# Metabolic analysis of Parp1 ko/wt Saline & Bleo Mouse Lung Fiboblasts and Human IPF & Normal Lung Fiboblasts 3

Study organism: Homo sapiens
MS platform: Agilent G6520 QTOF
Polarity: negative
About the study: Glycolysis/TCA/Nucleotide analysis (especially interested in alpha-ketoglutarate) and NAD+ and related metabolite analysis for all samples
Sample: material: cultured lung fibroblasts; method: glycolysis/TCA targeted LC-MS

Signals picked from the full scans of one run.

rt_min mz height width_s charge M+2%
28.69 143.107 1.5e3 92 - -
28.79 235.180 1.6e3 53 - -
28.81 171.137 1.6e3 48 - -
28.83 208.071 1.8e3 79 - -
28.88 285.100 2.6e3 79 - -
28.91 248.042 1.6e3 9 - -
28.96 248.045 1.5e3 17 - -
28.98 193.053 1.9e3 48 1 -
29.11 116.971 1.6e3 79 - -
29.29 210.931 2.3e3 94 - -
29.34 248.041 1.6e3 15 - -
29.36 605.996 2.0e3 187 - -
29.51 208.071 1.6e3 56 - -
29.69 755.983 1.5e3 93 - -
29.74 959.978 2.5e3 84 - -
29.74 248.043 1.9e3 22 - -
29.83 293.177 1.6e3 138 - -
29.94 274.050 1.3e3 86 - -
30.03 227.200 2.0e3 139 - -
30.06 248.042 1.7e3 31 - -
30.29 253.216 1.5e3 74 - -
30.44 263.052 1.5e3 30 - -
30.56 116.970 1.6e3 209 - -
30.68 176.044 2.2e3 82 - -
30.71 128.034 1.5e3 118 - -
30.78 274.051 1.4e3 43 - -
30.79 263.051 1.5e3 7 - -
30.86 263.053 1.7e3 64 - -
30.88 1008.000 1.3e3 133 - -
31.13 210.934 1.7e3 11 - -
31.39 728.995 2.1e3 35 - -
31.39 171.137 1.9e3 143 - -
31.39 693.970 1.5e3 12 - -
31.39 715.972 1.4e3 17 - -
31.39 253.216 1.3e3 19 - -
31.41 261.057 4.5e3 336 - -
31.59 176.046 1.9e3 10 - -
31.73 227.199 1.4e3 13 - -
31.73 253.216 1.3e3 52 - -
32.06 171.134 1.3e3 21 - -
32.14 263.053 1.7e3 94 - -
32.16 129.091 1.4e3 6 - -
32.24 284.267 1.5e3 152 - -
32.31 210.932 1.5e3 27 - -
32.31 274.051 1.4e3 95 - -
32.56 253.215 1.4e3 36 - -
32.64 171.137 1.7e3 58 - -
32.76 311.167 1.4e3 35 - -
32.78 143.106 1.5e3 252 - -
32.98 248.043 2.0e3 163 - -
33.19 210.930 1.6e3 83 - -
33.24 263.053 1.5e3 21 - -
33.39 253.217 1.4e3 18 - -
33.44 171.137 1.6e3 38 - -
33.54 128.035 1.5e3 68 - -
33.58 274.051 1.7e3 102 - -
33.66 157.121 2.3e3 10 - -
33.83 248.042 1.9e3 32 - -
34.43 116.971 1.4e3 40 - -
34.49 263.053 1.6e3 86 - -
